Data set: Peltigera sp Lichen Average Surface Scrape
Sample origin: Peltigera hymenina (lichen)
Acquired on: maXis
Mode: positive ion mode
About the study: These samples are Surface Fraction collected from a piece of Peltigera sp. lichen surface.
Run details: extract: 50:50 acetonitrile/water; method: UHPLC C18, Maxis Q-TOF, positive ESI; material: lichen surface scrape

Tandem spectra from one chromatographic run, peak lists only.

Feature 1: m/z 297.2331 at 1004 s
48.025 39 / 115.967 47 / 119.059 37 /
123.079 52 / 139.144 46 / 139.988 42 /
158.959 37 / 181.162 35 / 184.890 100 /
193.157 37 / 221.152 50 / 226.949 41 /
239.158 63 / 252.879 36 / 253.262 39 /
257.160 52 / 260.246 35 / 262.125 56 /
265.043 35 / 268.988 40 / 277.181 40 /
281.050 35 / 281.231 38 / 283.037 54 /
283.060 45 / 283.173 42 / 284.042 46 /
285.130 56 / 295.185 39 / 295.226 30

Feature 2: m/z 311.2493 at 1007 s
64.993 10 / 90.948 9 / 96.067 10 /
119.037 9 / 122.132 10 / 123.042 10 /
133.973 11 / 163.115 11 / 177.163 8 /
199.822 10 / 213.884 11 / 221.153 12 /
235.813 9 / 241.146 11 / 257.885 9 /
271.091 11 / 273.156 9 / 291.748 9 /
291.884 10 / 304.949 9 / 305.157 13 /
309.088 9 / 309.134 11 / 309.202 100 /
309.740 8

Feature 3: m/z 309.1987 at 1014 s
50.981 27 / 51.966 29 / 114.133 38 /
125.099 38 / 149.026 32 / 151.036 65 /
165.054 100 / 170.126 47 / 181.084 31 /
203.900 35 / 213.070 26 / 221.148 89 /
221.806 28 / 222.002 35 / 223.023 28 /
225.234 35 / 239.018 38 / 240.118 26 /
240.294 29 / 241.867 30 / 250.262 30 /
254.010 34 / 260.108 36 / 277.986 38 /
286.954 32 / 293.011 29 / 300.371 32 /
304.247 41 / 306.337 27 / 307.164 92 /
307.226 29

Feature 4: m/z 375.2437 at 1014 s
73.046 45 / 125.880 40 / 209.091 37 /
210.131 39 / 217.154 40 / 224.166 49 /
225.037 39 / 251.186 46 / 258.160 47 /
263.238 48 / 268.998 52 / 275.183 52 /
303.248 56 / 305.158 44 / 305.182 57 /
309.202 100 / 310.213 34 / 311.255 48 /
319.103 46 / 327.941 40 / 329.240 43 /
329.685 51 / 341.317 44 / 348.663 49 /
356.062 39 / 357.065 66 / 373.257 45

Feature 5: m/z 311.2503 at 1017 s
112.109 7 / 134.949 11 / 151.037 11 /
154.115 6 / 165.056 17 / 167.097 8 /
195.029 9 / 221.152 8 / 253.867 7 /
257.026 6 / 258.858 9 / 268.047 15 /
293.253 6 / 305.763 6 / 306.846 7 /
308.907 6 / 309.148 8 / 309.203 100 /
311.254 100

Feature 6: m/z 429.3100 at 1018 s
119.082 82 / 165.048 65 / 169.104 70 /
205.010 81 / 217.192 81 / 219.214 68 /
224.166 63 / 230.154 61 / 231.160 72 /
276.230 74 / 283.120 70 / 329.186 61 /
358.264 70 / 382.788 77 / 405.322 84 /
413.255 81 / 426.381 54 / 427.298 100 /
427.323 96 / 427.383 81

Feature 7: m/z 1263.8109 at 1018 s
165.051 20 / 171.794 6 / 173.020 7 /
174.019 7 / 187.036 61 / 188.045 9 /
201.203 9 / 323.369 6 / 337.067 39 /
340.072 7 / 350.210 6 / 355.075 12 /
357.090 7 / 369.098 6 / 373.092 6 /
498.151 6 / 519.127 100 / 519.344 7 /
520.132 27 / 521.115 7 / 541.110 7 /
721.034 8 / 721.109 7 / 766.516 7 /
767.171 6 / 767.218 8 / 767.691 14 /
768.199 9 / 781.650 7 / 812.396 6 /
830.559 8 / 846.245 9 / 849.218 8 /
1015.258 12 / 1019.290 6 / 1049.245 6

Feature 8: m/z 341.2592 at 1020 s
78.873 53 / 106.083 79 / 111.110 51 /
115.051 60 / 136.015 56 / 168.919 57 /
174.074 60 / 188.166 57 / 198.180 46 /
219.987 50 / 223.204 71 / 223.901 88 /
224.840 69 / 239.236 65 / 270.979 53 /
273.126 54 / 279.165 49 / 279.811 61 /
285.140 51 / 286.152 67 / 292.762 61 /
297.247 58 / 298.154 61 / 301.138 60 /
302.129 60 / 314.172 49 / 315.755 51 /
338.264 65 / 339.153 100

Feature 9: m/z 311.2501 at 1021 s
54.082 11 / 112.920 11 / 119.135 12 /
150.028 14 / 151.037 11 / 152.041 9 /
158.963 9 / 164.210 14 / 165.055 14 /
167.095 9 / 192.975 10 / 203.775 12 /
206.998 11 / 209.010 11 / 221.147 12 /
239.021 13 / 252.939 12 / 262.183 14 /
268.316 9 / 270.855 10 / 271.845 12 /
281.134 10 / 283.177 12 / 293.233 10 /
294.273 9 / 305.155 9 / 306.164 11 /
307.156 10 / 309.132 32 / 309.199 100 /
309.722 12

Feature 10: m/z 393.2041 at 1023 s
111.039 6 / 119.085 5 / 131.091 6 /
134.174 6 / 155.080 5 / 156.073 7 /
157.102 6 / 158.958 5 / 172.108 9 /
178.078 6 / 187.144 5 / 213.151 5 /
224.166 5 / 236.168 6 / 248.150 6 /
264.149 6 / 264.191 6 / 266.188 5 /
274.203 5 / 276.158 6 / 276.193 6 /
277.108 6 / 280.064 7 / 296.075 7 /
297.251 6 / 298.030 6 / 322.150 5 /
329.253 5 / 349.875 6 / 374.277 6 /
374.305 8 / 386.974 5 / 391.183 5 /
391.266 6 / 391.316 5 / 393.208 100

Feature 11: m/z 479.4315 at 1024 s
125.095 9 / 134.095 10 / 177.998 7 /
184.104 10 / 217.100 8 / 225.138 18 /
244.228 7 / 250.149 8 / 277.283 7 /
281.255 7 / 302.230 7 / 319.910 7 /
321.318 9 / 351.198 7 / 374.346 7 /
377.190 7 / 398.317 9 / 416.325 8 /
420.505 8 / 421.186 9 / 421.365 8 /
422.360 13 / 423.380 9 / 424.854 7 /
431.444 7 / 441.290 12 / 461.372 10 /
461.427 17 / 462.433 28 / 466.302 7 /
476.809 9 / 477.309 12 / 477.359 7 /
477.411 13 / 477.574 7 / 479.438 100

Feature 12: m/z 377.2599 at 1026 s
123.116 12 / 144.101 8 / 145.000 7 /
145.101 6 / 158.961 13 / 181.835 8 /
208.070 7 / 210.931 7 / 223.056 6 /
232.976 8 / 253.183 6 / 293.723 8 /
307.903 6 / 309.192 6 / 311.247 6 /
338.144 7 / 339.152 5 / 374.358 8 /
375.333 7 / 377.264 100

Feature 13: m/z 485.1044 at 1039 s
79.893 3 / 97.098 2 / 102.067 3 /
177.052 2 / 181.097 2 / 196.142 2 /
199.881 3 / 227.177 2 / 252.057 2 /
255.230 5 / 257.227 3 / 275.123 2 /
275.169 2 / 284.881 2 / 295.202 2 /
322.032 2 / 331.947 2 / 332.941 3 /
340.850 3 / 372.320 3 / 377.785 3 /
406.116 2 / 421.309 3 / 422.220 3 /
437.001 2 / 445.256 3 / 446.266 2 /
459.109 2 / 465.696 2 / 468.255 3 /
481.273 3 / 482.288 6 / 482.431 3 /
483.304 7 / 483.365 4 / 485.111 100

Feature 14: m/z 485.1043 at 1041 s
95.085 47 / 187.071 48 / 189.126 49 /
189.159 63 / 203.179 46 / 219.934 46 /
238.201 58 / 259.159 58 / 265.250 52 /
299.059 59 / 335.693 56 / 337.128 56 /
338.234 51 / 348.039 49 / 348.247 62 /
349.192 67 / 378.290 58 / 390.172 52 /
399.247 48 / 407.377 60 / 422.352 64 /
428.341 49 / 432.110 89 / 441.290 80 /
447.361 66 / 451.436 48 / 461.693 71 /
465.366 55 / 467.175 52 / 468.738 48 /
478.166 58 / 481.449 51 / 482.294 48 /
482.344 56 / 483.292 100 / 483.371 64

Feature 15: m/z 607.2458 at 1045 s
86.944 7 / 116.046 9 / 119.063 7 /
151.115 9 / 221.074 8 / 239.083 7 /
271.163 8 / 309.127 7 / 324.157 9 /
348.194 9 / 400.982 7 / 425.346 7 /
429.321 7 / 445.207 8 / 447.226 11 /
455.176 7 / 473.188 11 / 478.239 10 /
501.223 7 / 508.263 9 / 519.239 36 /
520.238 11 / 540.200 8 / 545.166 7 /
547.233 21 / 548.230 12 / 550.248 8 /
551.258 7 / 568.313 8 / 570.849 11 /
578.095 8 / 579.251 30 / 580.262 13 /
596.637 7 / 605.415 7 / 607.251 100

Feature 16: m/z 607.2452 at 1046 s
173.074 24 / 207.130 16 / 214.009 16 /
400.899 16 / 404.927 16 / 412.171 17 /
417.168 16 / 459.258 20 / 459.753 16 /
461.216 16 / 462.202 33 / 473.197 19 /
473.236 20 / 475.208 36 / 478.243 16 /
491.213 23 / 491.252 21 / 492.212 19 /
501.233 23 / 503.291 16 / 509.462 16 /
519.244 69 / 520.239 45 / 521.246 18 /
533.252 17 / 547.230 100 / 548.234 37 /
552.287 18 / 561.253 22 / 562.251 17 /
578.311 18 / 579.257 61 / 580.262 43 /
581.269 37 / 604.045 21 / 605.414 20

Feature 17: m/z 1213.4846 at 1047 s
129.057 5 / 173.078 5 / 180.110 5 /
273.173 6 / 299.727 6 / 507.380 5 /
533.169 4 / 537.073 5 / 540.066 6 /
558.886 5 / 585.768 5 / 596.001 5 /
607.087 6 / 607.248 100 / 607.376 6 /
607.487 4 / 608.029 6 / 608.249 35 /
608.338 8 / 609.260 21 / 609.340 5 /
614.237 8 / 650.425 5 / 737.421 5 /
758.168 5 / 900.554 5 / 932.336 5 /
945.748 5 / 1103.028 6 / 1167.073 5 /
1188.287 6

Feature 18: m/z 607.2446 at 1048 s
173.077 54 / 197.975 24 / 313.267 27 /
379.246 29 / 445.174 25 / 446.214 46 /
459.218 25 / 469.937 31 / 474.201 63 /
475.221 41 / 478.258 35 / 487.202 36 /
490.011 25 / 490.249 32 / 501.233 35 /
502.236 28 / 513.514 29 / 519.239 60 /
520.224 27 / 520.256 56 / 534.250 29 /
547.232 100 / 547.293 37 / 548.232 46 /
549.249 56 / 550.240 39 / 560.662 24 /
570.351 24 / 574.036 24 / 579.248 74 /
580.258 43 / 581.245 33 / 581.285 25 /
589.243 26 / 599.627 28 / 605.472 34

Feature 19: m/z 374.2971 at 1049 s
58.020 6 / 92.102 7 / 109.099 7 /
131.018 7 / 133.083 6 / 134.862 5 /
165.155 8 / 173.122 7 / 243.280 7 /
289.916 5 / 304.369 6 / 304.970 6 /
305.168 12 / 307.265 8 / 315.232 5 /
316.162 8 / 319.928 5 / 351.997 5 /
357.286 5 / 367.027 5 / 371.153 7 /
372.162 10 / 372.213 11 / 374.300 100

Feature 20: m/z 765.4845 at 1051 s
47.920 49 / 120.966 45 / 168.082 42 /
175.145 60 / 184.074 56 / 218.193 62 /
223.130 55 / 226.943 48 / 236.152 44 /
284.203 45 / 295.158 52 / 300.886 44 /
337.164 61 / 337.193 43 / 356.184 50 /
371.168 60 / 374.290 51 / 375.233 44 /
378.273 55 / 405.791 50 / 450.303 45 /
455.283 54 / 459.310 46 / 481.370 48 /
486.853 44 / 499.380 87 / 501.386 45 /
511.234 48 / 541.256 42 / 549.394 71 /
637.234 46 / 677.772 50 / 707.438 81 /
714.023 62 / 751.492 64 / 762.615 100

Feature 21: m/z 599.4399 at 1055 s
119.080 43 / 173.077 100 / 217.095 43 /
231.112 41 / 257.180 38 / 265.954 38 /
284.690 45 / 311.252 42 / 312.193 41 /
315.299 44 / 321.201 46 / 339.275 38 /
342.160 40 / 362.922 39 / 365.995 43 /
371.154 38 / 396.900 39 / 397.213 40 /
431.957 41 / 437.397 38 / 439.401 38 /
471.012 41 / 476.214 53 / 481.148 38 /
531.420 41 / 538.537 38 / 539.318 39 /
543.342 45 / 559.061 43 / 569.372 55 /
569.899 38 / 597.321 41 / 597.388 66 /
597.437 55 / 597.500 47

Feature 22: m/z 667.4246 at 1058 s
115.085 6 / 210.114 6 / 217.107 6 /
221.090 6 / 226.949 7 / 249.083 10 /
252.876 7 / 345.271 6 / 358.235 6 /
383.291 6 / 384.231 6 / 388.209 6 /
415.362 6 / 437.872 6 / 439.189 6 /
441.218 6 / 449.345 6 / 459.365 6 /
497.280 6 / 508.175 6 / 514.272 6 /
564.742 7 / 585.711 7 / 599.452 100 /
599.983 6 / 600.451 69 / 601.452 8 /
621.428 25 / 622.422 9 / 632.811 6 /
647.419 7 / 663.438 6 / 664.244 7 /
664.419 10 / 664.469 13 / 665.436 6

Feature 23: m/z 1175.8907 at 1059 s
340.289 3 / 471.401 3 / 599.120 4 /
599.449 100 / 600.452 44 / 601.462 20 /
706.228 3 / 717.544 3

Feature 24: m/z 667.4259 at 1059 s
133.017 6 / 135.003 7 / 189.011 6 /
199.848 7 / 205.107 5 / 240.161 5 /
247.127 5 / 261.114 5 / 325.258 5 /
355.193 5 / 362.925 5 / 389.249 5 /
389.327 6 / 391.097 6 / 439.210 5 /
440.349 6 / 459.319 5 / 464.370 6 /
465.220 6 / 496.266 9 / 498.276 6 /
529.380 7 / 535.373 5 / 564.425 8 /
583.440 5 / 591.235 6 / 599.449 100 /
599.518 12 / 600.451 45 / 601.452 5 /
621.430 13 / 622.424 8 / 636.386 5 /
645.769 5 / 654.289 5 / 665.596 6

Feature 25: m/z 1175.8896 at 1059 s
445.787 3 / 465.336 4 / 472.914 3 /
486.857 3 / 557.373 4 / 588.407 3 /
599.286 4 / 599.450 100 / 599.542 6 /
600.451 50 / 601.457 11 / 602.449 7 /
1075.859 3

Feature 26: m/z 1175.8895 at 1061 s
158.958 4 / 217.106 4 / 226.945 7 /
227.946 4 / 234.233 4 / 313.710 4 /
327.069 3 / 341.163 3 / 372.365 5 /
379.392 5 / 469.651 4 / 476.943 4 /
485.014 6 / 493.776 4 / 507.124 4 /
542.604 4 / 585.272 4 / 587.011 4 /
592.333 4 / 594.175 4 / 595.417 4 /
599.325 4 / 599.447 100 / 600.444 32 /
601.455 12 / 602.437 4 / 613.252 3 /
656.474 3 / 671.542 4 / 698.372 6 /
756.968 3 / 765.562 3 / 796.757 4 /
1110.848 4

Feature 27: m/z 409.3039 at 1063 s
95.084 74 / 107.088 50 / 121.100 47 /
132.107 46 / 135.116 59 / 137.127 54 /
158.071 47 / 163.153 58 / 165.068 53 /
171.138 60 / 173.093 58 / 177.163 63 /
180.086 55 / 187.144 74 / 189.159 49 /
191.170 60 / 193.077 64 / 215.172 59 /
222.141 47 / 223.148 71 / 231.199 66 /
241.100 50 / 245.196 49 / 267.172 100 /
276.164 49 / 309.219 49 / 316.208 49 /
321.226 51 / 341.115 55 / 349.272 58 /
351.283 55 / 371.163 55 / 385.917 49 /
389.181 64 / 391.304 59 / 407.318 60

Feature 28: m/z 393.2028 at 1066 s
73.897 6 / 79.916 7 / 123.121 8 /
149.021 8 / 158.963 8 / 172.918 5 /
185.118 6 / 196.095 7 / 211.154 8 /
213.142 9 / 241.861 6 / 281.879 6 /
304.209 5 / 307.097 6 / 307.188 6 /
323.188 11 / 323.337 7 / 324.205 5 /
337.332 6 / 347.201 5 / 391.195 7 /
391.296 5 / 391.329 11 / 393.208 100

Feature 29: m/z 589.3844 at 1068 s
173.077 12 / 179.089 7 / 184.883 6 /
189.088 10 / 221.075 10 / 226.955 7 /
236.995 10 / 277.220 6 / 295.144 6 /
299.062 8 / 314.942 10 / 339.294 8 /
346.889 8 / 384.894 7 / 400.313 10 /
400.982 8 / 448.691 10 / 454.180 7 /
455.100 9 / 494.276 8 / 507.542 8 /
525.303 6 / 532.365 6 / 533.376 6 /
555.321 6 / 555.363 6 / 556.325 10 /
556.461 8 / 577.904 6 / 586.327 7 /
586.650 6 / 587.345 6 / 587.391 12 /
587.539 5 / 589.391 100

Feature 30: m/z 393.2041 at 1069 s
149.028 6 / 149.963 5 / 157.077 6 /
197.972 6 / 198.999 6 / 204.087 7 /
229.008 5 / 231.284 8 / 235.155 8 /
253.161 6 / 261.136 8 / 265.140 6 /
287.268 5 / 293.226 6 / 313.295 5 /
323.129 6 / 323.720 6 / 333.265 6 /
354.267 6 / 373.654 6 / 375.306 4 /
376.315 7 / 385.699 5 / 391.297 4 /
393.208 100

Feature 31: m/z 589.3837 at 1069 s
165.926 8 / 173.079 17 / 211.090 8 /
224.882 9 / 245.153 8 / 265.104 10 /
281.138 9 / 281.285 8 / 297.145 9 /
328.230 8 / 353.212 8 / 355.081 9 /
370.164 11 / 376.371 8 / 380.242 11 /
388.879 9 / 451.292 8 / 455.152 9 /
469.315 8 / 498.231 8 / 506.264 7 /
523.370 9 / 543.235 9 / 543.397 8 /
554.875 9 / 571.858 7 / 583.276 8 /
587.382 7 / 587.436 10 / 587.518 9 /
587.682 8 / 589.390 100

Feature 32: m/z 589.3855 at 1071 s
157.097 8 / 163.060 10 / 173.081 11 /
198.965 7 / 243.017 9 / 313.147 12 /
315.038 8 / 350.233 8 / 371.111 13 /
371.155 6 / 423.039 12 / 424.280 10 /
427.718 9 / 443.315 8 / 454.990 8 /
461.253 8 / 464.387 8 / 470.661 7 /
505.069 9 / 514.294 9 / 515.862 8 /
521.255 10 / 529.361 10 / 531.497 7 /
533.298 11 / 548.853 10 / 550.995 8 /
556.334 10 / 568.422 9 / 572.406 7 /
587.345 9 / 587.401 16 / 587.541 13 /
589.392 100

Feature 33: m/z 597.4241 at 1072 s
138.089 2 / 173.088 2 / 178.961 2 /
184.073 3 / 195.053 3 / 213.034 3 /
226.947 5 / 251.046 3 / 269.241 3 /
271.279 3 / 297.083 4 / 299.113 2 /
303.235 3 / 309.333 4 / 326.127 3 /
329.055 3 / 339.085 2 / 340.207 3 /
351.168 3 / 393.145 2 / 407.951 3 /
411.361 3 / 423.960 3 / 428.335 3 /
435.383 7 / 457.400 3 / 465.215 3 /
511.823 3 / 516.652 4 / 524.249 2 /
526.342 3 / 534.921 3 / 579.368 3 /
595.365 2 / 595.519 2 / 597.431 100

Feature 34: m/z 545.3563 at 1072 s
158.958 63 / 161.017 51 / 161.128 61 /
173.077 75 / 208.001 81 / 261.107 56 /
335.200 52 / 337.189 49 / 346.799 53 /
350.303 59 / 430.769 48 / 454.849 47 /
462.762 53 / 474.191 48 / 477.297 32 /
499.355 44 / 501.202 47 / 503.799 72 /
507.384 44 / 511.836 100 / 525.430 52 /
527.361 51 / 527.443 49 / 530.520 72 /
541.361 53 / 543.113 57 / 543.299 43

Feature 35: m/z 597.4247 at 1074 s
170.111 1 / 201.124 1 / 232.114 1 /
241.211 1 / 270.193 1 / 273.254 1 /
277.212 1 / 284.263 1 / 323.902 1 /
355.058 1 / 357.071 1 / 380.948 1 /
392.731 1 / 409.335 1 / 417.806 1 /
435.380 1 / 439.400 1 / 439.530 1 /
455.079 1 / 465.283 1 / 481.160 1 /
534.530 1 / 539.895 1 / 549.356 1 /
572.467 1 / 572.543 1 / 577.607 1 /
581.391 1 / 581.963 1 / 582.011 1 /
591.066 1 / 591.780 1 / 594.582 1 /
595.396 1 / 595.471 2 / 597.432 100

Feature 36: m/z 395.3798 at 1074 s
95.085 5 / 105.067 5 / 125.130 6 /
133.071 6 / 135.118 5 / 152.152 8 /
161.126 5 / 181.049 7 / 201.166 6 /
207.109 5 / 215.187 5 / 229.161 5 /
257.214 5 / 261.271 5 / 314.148 5 /
317.274 6 / 323.100 7 / 325.297 5 /
330.248 6 / 333.351 6 / 337.247 5 /
340.332 7 / 344.782 8 / 355.223 7 /
357.240 5 / 359.323 5 / 359.367 5 /
361.348 5 / 372.035 5 / 377.377 7 /
378.381 5 / 379.291 5 / 387.245 7 /
393.134 5 / 393.208 100 / 393.286 5

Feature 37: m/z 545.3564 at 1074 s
133.906 73 / 173.070 68 / 205.186 56 /
218.160 63 / 226.946 69 / 236.125 66 /
254.950 100 / 337.266 61 / 361.261 63 /
391.269 63 / 396.281 77 / 434.334 58 /
437.404 56 / 447.342 60 / 457.311 60 /
458.866 65 / 496.158 69 / 499.360 60 /
502.143 65 / 503.308 63 / 506.268 63 /
507.377 45 / 511.823 74 / 514.434 69 /
521.868 61 / 526.320 73 / 542.420 55 /
543.094 95 / 543.328 61 / 543.402 55

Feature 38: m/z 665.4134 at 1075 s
115.084 11 / 125.128 6 / 136.057 10 /
137.055 5 / 207.090 6 / 217.110 5 /
281.182 7 / 302.144 5 / 316.297 6 /
352.299 9 / 369.059 5 / 369.314 6 /
383.149 5 / 439.217 5 / 441.248 5 /
458.991 7 / 465.216 5 / 467.326 6 /
480.930 5 / 495.259 15 / 496.266 13 /
521.438 5 / 535.314 6 / 576.901 5 /
587.572 6 / 597.437 100 / 597.796 5 /
598.439 42 / 599.441 13 / 619.407 9 /
648.524 5 / 662.418 5 / 662.498 5 /
663.311 5 / 663.525 13 / 665.406 10

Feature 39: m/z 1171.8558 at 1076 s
211.988 9 / 388.833 7 / 411.267 7 /
425.319 6 / 442.310 7 / 463.890 6 /
507.381 11 / 509.418 7 / 511.320 7 /
511.919 6 / 516.251 7 / 525.340 7 /
529.303 8 / 582.724 10 / 593.914 6 /
597.432 100 / 597.874 4 / 598.436 52 /
598.838 6 / 599.440 14 / 600.449 10 /
668.591 6 / 683.839 7 / 692.328 8 /
711.336 7 / 1039.060 7 / 1054.482 6 /
1168.282 4

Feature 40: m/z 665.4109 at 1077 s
115.085 18 / 128.955 8 / 136.055 9 /
184.075 8 / 201.006 8 / 217.103 16 /
225.038 12 / 226.945 8 / 235.123 8 /
237.237 9 / 250.124 8 / 257.978 8 /
286.119 8 / 311.297 8 / 333.287 9 /
351.306 13 / 362.910 8 / 437.339 10 /
451.301 8 / 470.373 8 / 495.258 15 /
505.437 10 / 516.387 9 / 533.013 8 /
559.683 8 / 568.499 8 / 596.687 10 /
597.429 100 / 598.441 38 / 599.436 21 /
608.405 8 / 609.404 8 / 619.421 25 /
628.992 9 / 663.405 17 / 663.460 11
